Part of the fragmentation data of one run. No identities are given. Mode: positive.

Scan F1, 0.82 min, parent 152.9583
vs > 70 %	152.9583
s 30–70 %	79.0059; 97.0110; 104.0006; 116.9376; 134.9467
m 10–30 %	95.0539; 95.0949; 106.0034; 106.9980; 111.0222; 115.0430; 126.9772; 128.9934

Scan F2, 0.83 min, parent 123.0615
vs > 70 %	123.0628
s 30–70 %	80.0569
m 10–30 %	78.0421; 79.0079; 80.9792; 84.0846; 84.9685; 96.0499; 97.0022; 97.9641; 104.0056; 104.9987; 105.0740
w ≤ 10 %	115.0121

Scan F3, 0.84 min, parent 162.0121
vs > 70 %	142.9916
s 30–70 %	133.9829
m 10–30 %	78.9960; 84.9645; 104.0037; 115.0125; 124.9777; 152.9576
w ≤ 10 %	94.9993; 97.0008; 113.0069; 115.9763; 142.9668; 146.9877

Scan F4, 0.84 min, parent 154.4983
vs > 70 %	142.9902
s 30–70 %	133.9854
m 10–30 %	152.9576
w ≤ 10 %	79.0051; 87.0016; 95.0029; 106.9721; 111.0528; 111.0641; 115.9718; 124.9792; 134.1382; 134.9481; 151.9964

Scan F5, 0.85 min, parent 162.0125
vs > 70 %	142.9904
s 30–70 %	133.9858
m 10–30 %	84.9684; 103.9993; 152.9591
w ≤ 10 %	94.9983; 97.0052; 97.0722; 111.0270; 119.9660; 124.9771; 132.0121; 132.8696; 154.9662

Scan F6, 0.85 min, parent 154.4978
vs > 70 %	142.9904
s 30–70 %	133.9839
m 10–30 %	97.0037; 104.0015; 124.9788
w ≤ 10 %	78.9915; 82.0345; 111.9907; 115.9729; 134.1037; 134.9465; 136.9799; 141.0586; 151.9916

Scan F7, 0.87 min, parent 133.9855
vs > 70 %	133.9857
m 10–30 %	97.0022; 104.0036; 115.9773; 116.9354; 124.9800
w ≤ 10 %	79.0036; 88.9606; 90.9550; 92.9555; 94.9976; 113.0080; 116.0538; 116.9746

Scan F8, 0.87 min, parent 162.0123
vs > 70 %	142.9895
s 30–70 %	133.9873
m 10–30 %	84.9661; 102.9784; 104.0010; 144.0009
w ≤ 10 %	79.0605; 93.9616; 97.0136; 124.9784; 125.1467; 134.9485; 144.0520; 145.9945

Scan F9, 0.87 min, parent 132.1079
vs > 70 %	84.9668
m 10–30 %	102.9789; 120.9887; 124.9808
w ≤ 10 %	84.9412; 85.9944; 86.1034; 86.9989; 88.0214; 103.0300; 104.0043; 115.9705; 118.0038; 127.0017

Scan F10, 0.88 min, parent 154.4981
vs > 70 %	142.9912
s 30–70 %	133.9840
m 10–30 %	94.9999; 97.0049; 104.0030; 106.9698; 113.0068; 124.9780; 135.0071; 151.9964; 152.9606
w ≤ 10 %	94.9480; 125.9787; 133.0065

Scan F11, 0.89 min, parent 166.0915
vs > 70 %	84.9672; 120.0871
s 30–70 %	103.0612
m 10–30 %	102.9763
w ≤ 10 %	79.0628; 104.0634; 105.0526; 107.0564; 120.9858; 121.0899; 133.9847; 138.9967; 142.9937; 143.9877

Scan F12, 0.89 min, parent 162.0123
vs > 70 %	142.9896
s 30–70 %	84.9675; 133.9860
m 10–30 %	84.0011; 104.0015; 116.9822; 152.9599
w ≤ 10 %	78.9922; 123.0113; 132.0118; 134.1317; 139.0034; 154.9566; 155.1644

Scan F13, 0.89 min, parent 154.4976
vs > 70 %	142.9907
s 30–70 %	133.9845
m 10–30 %	96.9994; 104.0031; 124.9804
w ≤ 10 %	78.9934; 81.0566; 85.9916; 91.0096; 94.0110; 115.9732; 124.9343; 134.0850; 141.0578

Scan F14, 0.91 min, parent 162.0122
vs > 70 %	142.9899
s 30–70 %	84.9656; 133.9882
m 10–30 %	95.0002; 104.0042; 113.0069; 134.9478
w ≤ 10 %	84.9514; 86.9636; 87.9508; 106.9691; 109.9951; 126.9871; 150.9762

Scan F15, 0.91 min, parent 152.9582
vs > 70 %	134.9482; 152.9572
s 30–70 %	79.0061; 97.0136; 116.9359
m 10–30 %	90.9563; 105.0009; 107.0003; 110.9622; 128.9911; 134.9919; 142.9888
w ≤ 10 %	88.9626; 125.0127

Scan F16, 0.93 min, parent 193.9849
vs > 70 %	84.9676
s 30–70 %	102.9760; 170.9653
m 10–30 %	84.0201; 88.9606; 95.0944; 98.9978; 107.0536; 120.9882; 149.0087; 152.9584; 160.9812; 174.9764
w ≤ 10 %	78.0514

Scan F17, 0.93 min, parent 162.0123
vs > 70 %	142.9901
s 30–70 %	84.9661; 104.0014; 133.9854
m 10–30 %	78.9921; 97.0032; 120.9802; 124.9793; 151.9912; 152.9593
w ≤ 10 %	105.0514; 125.9499; 137.9537; 142.9635

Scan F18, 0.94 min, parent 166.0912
vs > 70 %	120.0871
s 30–70 %	84.9672
m 10–30 %	93.0778; 102.9792; 103.0613
w ≤ 10 %	79.0635; 104.0662; 105.0524; 118.0735; 120.9861; 121.0900; 142.9889; 143.9915; 152.9594

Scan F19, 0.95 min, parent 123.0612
vs > 70 %	123.0604
s 30–70 %	80.0572
m 10–30 %	88.9619; 96.0355; 105.0536
w ≤ 10 %	78.0442; 84.0504; 86.9542; 96.0480; 99.0106; 104.0023; 105.0383; 106.9982; 115.9736

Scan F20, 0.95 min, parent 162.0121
vs > 70 %	133.9848; 142.9900
s 30–70 %	84.9675
m 10–30 %	94.9990; 97.0002; 104.0018; 114.9687; 124.9800; 132.9816; 134.1716; 152.9605
w ≤ 10 %	100.9552; 133.9580; 154.9582

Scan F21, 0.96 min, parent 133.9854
vs > 70 %	133.9860
m 10–30 %	104.0038; 115.9746; 124.9803
w ≤ 10 %	79.0048; 86.9980; 93.0457; 97.0001; 97.0146; 104.9799; 106.9670; 111.9722; 113.0105; 116.9404

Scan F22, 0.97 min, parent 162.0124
vs > 70 %	133.9855; 142.9899
s 30–70 %	84.9700
m 10–30 %	97.0038; 104.0019; 113.0065; 115.0132; 115.0492; 124.9769; 128.9938; 134.1651; 147.0553; 152.9597; 154.9613

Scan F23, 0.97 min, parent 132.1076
vs > 70 %	84.9675
m 10–30 %	86.1051; 102.9776; 104.0024; 124.9792
w ≤ 10 %	87.1092; 87.9262; 87.9621; 90.9137; 99.0085; 115.9732; 125.0082

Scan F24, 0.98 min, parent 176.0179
vs > 70 %	84.9657; 156.9664
s 30–70 %	97.0022; 107.0004; 170.9668
m 10–30 %	79.0046; 88.9620; 90.9553; 119.0090; 135.9763; 138.9655; 152.9571; 158.9750; 173.0047

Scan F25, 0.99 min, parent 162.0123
vs > 70 %	133.9846; 142.9905
s 30–70 %	84.9689
m 10–30 %	90.9571; 94.9975; 97.0038; 116.9753; 123.0109; 142.9652
w ≤ 10 %	88.9595; 104.0036; 124.9742; 134.9802; 143.9828

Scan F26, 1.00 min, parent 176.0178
vs > 70 %	84.9667
s 30–70 %	102.9768; 156.9735
m 10–30 %	79.0048; 92.9593; 97.0187; 103.9622; 106.9940; 119.0729; 138.9438; 150.9491; 151.0770; 152.9576; 158.9835

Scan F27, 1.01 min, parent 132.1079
vs > 70 %	84.9682
m 10–30 %	86.1050; 97.0010; 102.9769; 104.0030
w ≤ 10 %	81.0401; 84.9316; 85.9903; 94.9967; 97.0139; 102.9181; 115.9766; 124.9807; 132.1082

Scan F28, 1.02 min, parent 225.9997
vs > 70 %	174.9896
s 30–70 %	184.9765
m 10–30 %	84.9665; 90.9530; 95.0948; 116.9787; 118.9500; 138.9688; 156.9769; 165.0131; 170.9581; 176.9940; 209.9537; 216.9748

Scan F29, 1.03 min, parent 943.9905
vs > 70 %	943.9956
m 10–30 %	715.7389
w ≤ 10 %	88.9846; 161.0257; 175.9987; 507.7713; 574.0748; 679.6930; 681.3683; 694.1835; 697.1790; 704.6578; 798.6195; 894.0793

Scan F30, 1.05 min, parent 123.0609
vs > 70 %	80.0567; 123.0608
s 30–70 %	104.0043
m 10–30 %	76.9901; 78.9876; 84.9657; 85.9915; 96.0298; 96.0492; 97.0110; 104.0257; 105.0760; 106.9675
w ≤ 10 %	79.0039

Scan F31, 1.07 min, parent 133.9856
vs > 70 %	133.9855
m 10–30 %	115.9778; 124.9795
w ≤ 10 %	80.9993; 84.9638; 86.9740; 88.9598; 94.9981; 104.0047; 105.0097; 105.0496; 106.9704; 116.0564; 120.9958

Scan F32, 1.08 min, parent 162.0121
vs > 70 %	133.9857; 142.9913
s 30–70 %	84.9670
m 10–30 %	78.9913; 97.0037; 104.0048; 106.0001; 117.9850; 135.0150; 146.9874; 152.9577
w ≤ 10 %	95.0002; 121.0140; 136.9572

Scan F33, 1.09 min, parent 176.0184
vs > 70 %	84.9688
s 30–70 %	97.0139; 102.9766; 138.9563; 152.9565; 156.9662; 158.9758; 170.9682
m 10–30 %	78.9898; 90.9562; 106.9963; 131.0116; 134.9989; 149.0212

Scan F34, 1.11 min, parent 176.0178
vs > 70 %	84.9675; 158.9746
s 30–70 %	78.9919; 97.0123; 102.9757; 125.0087; 134.9458; 156.9704
m 10–30 %	107.0009; 124.9817; 138.9574; 138.9714; 153.9561; 157.9739

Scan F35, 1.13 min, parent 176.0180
vs > 70 %	84.9678
s 30–70 %	97.0146; 102.9768; 107.0004; 134.9506; 138.9628; 152.9595; 156.9740; 170.9672
m 10–30 %	88.9596; 89.0477; 106.9701; 123.0203; 140.9633

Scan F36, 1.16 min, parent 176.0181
vs > 70 %	84.9674
s 30–70 %	97.0055; 97.0144; 106.9998; 134.9471; 156.9656; 158.9720; 170.9633
m 10–30 %	88.9623; 102.9769; 120.9584; 120.9862; 125.0064; 158.0094

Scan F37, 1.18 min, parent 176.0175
vs > 70 %	84.9671; 156.9658
s 30–70 %	102.9787
m 10–30 %	79.0023; 95.0178; 97.0145; 106.9997; 119.0077; 120.9855; 138.9321; 138.9614; 152.9570; 158.0089; 170.9668

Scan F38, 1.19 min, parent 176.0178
vs > 70 %	84.9678; 158.9735
s 30–70 %	79.0024; 120.9879; 124.9815; 125.0070; 138.9552; 142.9880; 152.9555; 156.9757
m 10–30 %	78.9910; 95.0120; 97.0042; 134.9475

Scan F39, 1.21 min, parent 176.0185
vs > 70 %	156.9665
s 30–70 %	97.0025; 116.9812; 142.9875; 151.0729; 158.9765; 170.9739
m 10–30 %	84.9659; 102.9781; 107.0011; 133.9901; 134.9948; 138.9547; 145.0406

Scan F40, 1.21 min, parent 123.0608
vs > 70 %	123.0604
s 30–70 %	80.0568
m 10–30 %	78.0215; 78.0428; 96.0545; 97.0019; 97.0170; 104.0063; 115.9700
w ≤ 10 %	86.9636; 90.9577; 105.0399; 116.9367

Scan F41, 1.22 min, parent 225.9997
vs > 70 %	174.9881
s 30–70 %	84.9676; 184.9713
m 10–30 %	83.0620; 102.9769; 116.9732; 118.9219; 135.9491; 138.9727; 142.9653; 160.0038; 186.9581; 188.9814
w ≤ 10 %	210.9930

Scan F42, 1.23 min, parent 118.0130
vs > 70 %	104.0028
m 10–30 %	78.9932; 94.9960
w ≤ 10 %	76.9891; 85.9939; 97.0029; 113.0034

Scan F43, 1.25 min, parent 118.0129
vs > 70 %	104.0027
m 10–30 %	94.9986; 97.0022
w ≤ 10 %	76.9880; 78.9901; 85.9929; 90.9536; 95.9953; 103.0573; 113.0072; 115.0073

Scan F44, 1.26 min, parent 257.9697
vs > 70 %	142.9903
s 30–70 %	133.9872; 230.9311; 234.9555; 248.9433
m 10–30 %	95.0031; 124.9800; 147.0023; 154.9627; 191.0662; 203.9416; 236.9524; 252.9543; 253.9534

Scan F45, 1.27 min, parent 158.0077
vs > 70 %	142.9905
s 30–70 %	133.9860
m 10–30 %	104.0029; 143.9908
w ≤ 10 %	79.0027; 94.9983; 97.0130; 106.9696; 113.0066; 124.9795; 125.0082; 134.9485; 138.9437; 152.9570

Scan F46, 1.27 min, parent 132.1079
vs > 70 %	84.9679
m 10–30 %	86.1000; 94.9973; 95.9953; 102.9766; 104.0053; 104.9178
w ≤ 10 %	79.0055; 85.9528; 87.0478; 88.0008; 99.0062; 115.9745; 116.9972

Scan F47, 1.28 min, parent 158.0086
vs > 70 %	142.9898
s 30–70 %	133.9853
m 10–30 %	97.0153; 124.9804
w ≤ 10 %	79.0029; 94.9995; 104.0027; 106.9717; 106.9973; 115.9760; 125.0071; 134.9450; 143.9915; 152.9545

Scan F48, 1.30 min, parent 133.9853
vs > 70 %	133.9861
m 10–30 %	94.9990; 104.0026; 124.9793
w ≤ 10 %	78.9940; 79.0033; 79.0626; 97.0026; 97.9652; 102.9662; 105.0055; 106.9699; 115.9739; 125.9747

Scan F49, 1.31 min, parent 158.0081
vs > 70 %	142.9898
s 30–70 %	133.9865
m 10–30 %	97.0152; 124.9814
w ≤ 10 %	78.9943; 94.9984; 104.0032; 106.9967; 115.9768; 125.0103; 134.9487; 134.9841; 143.9899; 152.9568

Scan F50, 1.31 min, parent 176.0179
vs > 70 %	84.9672
s 30–70 %	156.9682
m 10–30 %	79.0055; 97.0134; 102.9787; 113.0033; 125.0071; 138.9582; 140.9676; 142.9927; 143.9928; 146.9740; 150.0086; 170.9691

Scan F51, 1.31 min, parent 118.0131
vs > 70 %	104.0026
m 10–30 %	76.9898; 94.9966; 96.9984
w ≤ 10 %	78.9873; 84.9668; 85.9925; 95.1274; 102.9635; 104.0564; 105.0000; 106.0005; 113.0083

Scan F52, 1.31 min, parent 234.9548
vs > 70 %	234.9556
m 10–30 %	174.9901; 186.9409; 198.9343; 203.9345
w ≤ 10 %	116.0687; 140.9913; 143.0889; 168.9287; 185.9148; 200.0003; 201.9266; 216.9425; 217.9472

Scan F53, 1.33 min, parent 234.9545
vs > 70 %	234.9538
m 10–30 %	78.9938; 179.0474; 186.9446; 198.9326; 203.9422; 213.9240; 216.9397; 230.9217
w ≤ 10 %	126.9583; 133.0267; 166.9370; 195.0097; 204.9509

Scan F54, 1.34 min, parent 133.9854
vs > 70 %	133.9843
m 10–30 %	94.9983; 97.0147; 104.0032; 115.9768; 116.9361; 124.9799
w ≤ 10 %	79.0031; 79.0602; 87.0000; 88.9590; 106.9705; 107.9673; 108.0003

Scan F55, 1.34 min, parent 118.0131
vs > 70 %	104.0027
m 10–30 %	85.9910; 97.0027; 105.0027; 113.0077; 115.0137
w ≤ 10 %	76.9878; 78.9933; 88.9599; 95.0044; 95.0906; 103.9802; 105.0489; 108.9953

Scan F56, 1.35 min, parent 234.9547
vs > 70 %	234.9564
s 30–70 %	216.9505
m 10–30 %	139.9732; 148.9475; 166.9669; 170.9489; 192.9659; 195.9268; 198.9343; 199.9254; 203.9391; 204.9515; 212.9633; 232.9292

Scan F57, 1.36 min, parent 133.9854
vs > 70 %	133.9851
s 30–70 %	104.0020
m 10–30 %	97.0010; 115.9749; 124.9811
w ≤ 10 %	85.9940; 90.9573; 94.9967; 104.9974; 106.9716; 109.0724; 114.0083; 116.9380; 128.9935

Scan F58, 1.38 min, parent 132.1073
vs > 70 %	84.9674
s 30–70 %	102.9770
m 10–30 %	86.1041; 104.0010; 120.9890; 124.9855
w ≤ 10 %	85.9675; 97.9647; 104.0194; 105.0073; 110.9836; 115.0599; 115.9743; 123.0257

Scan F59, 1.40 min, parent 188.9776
vs > 70 %	84.9673
m 10–30 %	111.0083; 174.9747
w ≤ 10 %	101.0433; 114.9708; 119.9706; 123.0123; 125.1132; 133.0676; 137.9800; 154.9420; 157.9303; 158.9835; 185.9758

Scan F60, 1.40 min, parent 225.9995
vs > 70 %	174.9907; 184.9739
s 30–70 %	84.9661; 116.9769
m 10–30 %	113.9711; 115.0129; 120.9583; 133.0174; 134.9494; 159.9599; 166.9744; 182.9948; 202.9963; 219.9323

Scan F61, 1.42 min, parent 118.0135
vs > 70 %	104.0033
m 10–30 %	94.9982; 113.0079
w ≤ 10 %	76.9380; 78.9934; 85.9988; 88.0301; 97.0012; 104.9989; 111.0113; 114.8525

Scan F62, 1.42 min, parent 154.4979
vs > 70 %	142.9905
m 10–30 %	104.0023; 133.9840; 134.9476; 152.9596
w ≤ 10 %	88.9588; 92.9544; 97.0008; 97.9633; 105.0805; 107.0588; 118.0426; 128.0059; 135.9456

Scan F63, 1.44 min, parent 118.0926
vs > 70 %	104.0022
s 30–70 %	97.0008
m 10–30 %	94.9971; 118.0955
w ≤ 10 %	74.9599; 78.9897; 85.9955; 110.1044

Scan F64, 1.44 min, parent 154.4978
vs > 70 %	142.9895
m 10–30 %	104.0023; 133.9846; 152.9568
w ≤ 10 %	97.0068; 108.0878; 115.9757; 124.9806; 128.1110; 133.9612; 134.9480; 134.9996; 137.9662; 138.0610

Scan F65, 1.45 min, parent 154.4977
vs > 70 %	142.9919
s 30–70 %	104.0020; 133.9855
m 10–30 %	97.0175; 124.9803; 152.9563
w ≤ 10 %	85.9928; 97.0009; 111.0277; 115.9744; 134.1243; 134.9488; 136.9421; 141.0590

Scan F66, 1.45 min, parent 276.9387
vs > 70 %	84.9662; 234.9548
s 30–70 %	152.9588; 170.9647; 188.9785; 248.9434; 252.9658
m 10–30 %	102.9776; 126.9339; 212.9398; 230.9309; 248.8795; 250.9406; 253.8972

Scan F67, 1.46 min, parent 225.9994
vs > 70 %	174.9871
s 30–70 %	118.9803
m 10–30 %	84.9669; 97.0011; 111.9194; 115.0121; 134.9527; 140.9718; 152.9372; 156.9783; 172.9692; 176.9802; 184.9537; 211.1043

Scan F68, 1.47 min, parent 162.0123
vs > 70 %	142.9904
s 30–70 %	84.9670; 133.9847
m 10–30 %	104.0044; 115.0104; 124.9812; 143.9958; 152.9583
w ≤ 10 %	94.9997; 97.0009; 115.9765; 116.0194; 134.1251; 134.9514

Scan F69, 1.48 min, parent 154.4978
vs > 70 %	133.9852; 142.9901
m 10–30 %	78.9918; 104.0033; 106.9707; 113.0100; 115.9754; 134.9449; 143.9911
w ≤ 10 %	82.0199; 100.0317; 124.9791; 138.0849; 145.9978

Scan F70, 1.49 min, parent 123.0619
vs > 70 %	80.0580
s 30–70 %	123.0614
m 10–30 %	78.0408; 79.0062; 79.0580; 87.9654; 94.0722; 94.9943; 97.0128; 98.9961; 104.0041; 108.0097; 115.9748
w ≤ 10 %	88.9583

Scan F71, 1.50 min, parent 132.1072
vs > 70 %	84.9670
m 10–30 %	86.1019; 104.0029
w ≤ 10 %	85.9705; 93.0201; 95.0229; 99.0066; 102.9780; 104.9134; 115.9760; 116.0684; 120.9859; 124.9814

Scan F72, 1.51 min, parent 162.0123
vs > 70 %	142.9905
s 30–70 %	133.9863
m 10–30 %	84.9676; 104.0026; 124.9753; 152.9613
w ≤ 10 %	78.9932; 79.9928; 85.9917; 92.9550; 96.9914; 106.9681; 120.9910; 151.9866

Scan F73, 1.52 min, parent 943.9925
vs > 70 %	943.9894
m 10–30 %	344.9800; 587.7501; 718.7238; 724.6716; 752.7236; 763.7249
w ≤ 10 %	309.9503; 377.9801; 428.9493; 611.3947; 706.9595; 724.7479

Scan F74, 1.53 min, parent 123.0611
vs > 70 %	123.0610
s 30–70 %	80.0576
m 10–30 %	97.0071; 104.0022
w ≤ 10 %	78.0226; 78.0402; 81.0596; 88.9901; 95.0594; 96.0537; 105.0661; 109.0266; 110.9815; 115.0067

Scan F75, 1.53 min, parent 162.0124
vs > 70 %	142.9898
s 30–70 %	104.0038; 133.9836
m 10–30 %	84.9646; 97.0024; 124.9952
w ≤ 10 %	106.9708; 109.0267; 112.9996; 116.9787; 118.9477; 118.9691; 120.9843; 123.0074

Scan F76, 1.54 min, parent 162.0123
vs > 70 %	133.9847; 142.9902
s 30–70 %	84.9666
m 10–30 %	78.9912; 102.9790; 104.0026; 125.9906; 134.9915; 142.9635
w ≤ 10 %	114.0025; 125.0010; 145.9542; 147.0029; 152.9611

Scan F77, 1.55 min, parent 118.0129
vs > 70 %	104.0027
s 30–70 %	94.9978
m 10–30 %	105.0025; 113.0100
w ≤ 10 %	76.9874; 85.9859; 90.9548; 97.0045; 102.0628; 103.0548; 108.9656; 114.0034

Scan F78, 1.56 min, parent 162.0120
vs > 70 %	133.9842; 142.9904
m 10–30 %	84.9674; 104.0019; 106.9699; 124.9835; 126.0084; 134.0827; 152.9580
w ≤ 10 %	90.9554; 91.9554; 115.9752; 134.9468; 136.9476

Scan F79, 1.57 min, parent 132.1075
vs > 70 %	84.9665
s 30–70 %	102.9781
m 10–30 %	86.1015; 97.0009; 104.0015; 120.9873
w ≤ 10 %	74.9315; 83.9808; 85.9687; 95.9993; 100.9377; 105.0044; 105.9990; 113.9301

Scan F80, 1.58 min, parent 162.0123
vs > 70 %	142.9902
s 30–70 %	133.9856
m 10–30 %	84.9694; 102.9775; 115.9745; 124.9816; 152.9601
w ≤ 10 %	97.9806; 98.9939; 104.0037; 108.0403; 123.0045; 128.9905; 142.9576

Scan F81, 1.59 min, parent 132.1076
vs > 70 %	84.9666
m 10–30 %	86.1031; 102.9761; 105.9977; 113.9684; 115.9755
w ≤ 10 %	87.9888; 92.9574; 94.9968; 95.9992; 97.0079; 99.0128; 105.0088; 122.0250

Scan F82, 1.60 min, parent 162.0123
vs > 70 %	142.9896
s 30–70 %	133.9851
m 10–30 %	84.9668; 104.0034
w ≤ 10 %	97.0638; 102.9748; 115.0202; 116.9398; 118.9457; 124.9568; 134.1173; 134.9850; 152.9572; 154.9650

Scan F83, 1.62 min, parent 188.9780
vs > 70 %	84.9679
m 10–30 %	88.9590; 102.9752; 113.9716; 115.9858; 118.9491; 120.0883; 124.9872; 138.9963; 142.0726
w ≤ 10 %	116.9682; 123.0057; 158.9772; 188.9789

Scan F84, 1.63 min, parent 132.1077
vs > 70 %	84.9676
s 30–70 %	102.9763
m 10–30 %	86.1038; 106.9699; 124.9813
w ≤ 10 %	81.0001; 88.9570; 90.9327; 94.9933; 99.0063; 104.0139; 111.9676; 115.9746; 120.9732

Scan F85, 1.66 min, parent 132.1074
vs > 70 %	84.9671
s 30–70 %	102.9763
m 10–30 %	86.1032; 104.0026; 120.9862
w ≤ 10 %	74.9867; 81.0003; 97.0132; 99.0123; 105.0035; 109.0259; 114.0056; 118.9765; 124.9819

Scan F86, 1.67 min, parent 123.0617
vs > 70 %	123.0613
s 30–70 %	80.0577
m 10–30 %	83.0341; 84.9616; 95.9863; 96.0494; 97.0073; 99.0269; 104.0009; 105.9438; 107.0000
w ≤ 10 %	88.9580; 94.9957; 120.0320

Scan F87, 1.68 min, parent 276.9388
vs > 70 %	234.9573
s 30–70 %	84.9667; 216.9472; 252.9623
m 10–30 %	116.9429; 170.9630; 188.9753; 198.9354; 203.9482; 230.9309; 234.9117; 257.9698
w ≤ 10 %	167.9293; 266.9525

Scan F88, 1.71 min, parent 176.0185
vs > 70 %	84.9676
s 30–70 %	97.0131; 156.9684
m 10–30 %	79.0058; 102.9759; 104.0038; 106.9976; 125.0094; 126.9705; 133.9898; 146.9717; 152.9543; 157.9622; 170.9674

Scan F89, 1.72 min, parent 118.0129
vs > 70 %	104.0017
m 10–30 %	76.9878; 94.9974; 113.0074
w ≤ 10 %	84.9647; 85.9928; 86.9939; 96.9993; 115.0093

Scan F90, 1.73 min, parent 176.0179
vs > 70 %	84.9672
s 30–70 %	152.9598; 156.9671
m 10–30 %	88.9594; 97.0047; 102.9771; 116.9926; 125.0118; 126.0056; 128.9960; 133.9892; 134.9446; 158.9698; 170.9692

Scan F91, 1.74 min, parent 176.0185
vs > 70 %	84.9679
s 30–70 %	97.0135; 106.9984; 138.9577; 156.9724
m 10–30 %	79.0037; 88.9594; 102.9769; 125.0073; 135.0015; 152.9559; 157.9712; 158.9758; 170.9682

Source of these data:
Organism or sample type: Mus musculus
Instrument: impact
Extract: organic (dichloromethane:methanol 3:1)
Time: 8 weeks post-infection
Treatment: Leishmania major infection
Material: ear tissue, lesion site or matched center
Title: Leishmania major ear infection Apr 2017
Repository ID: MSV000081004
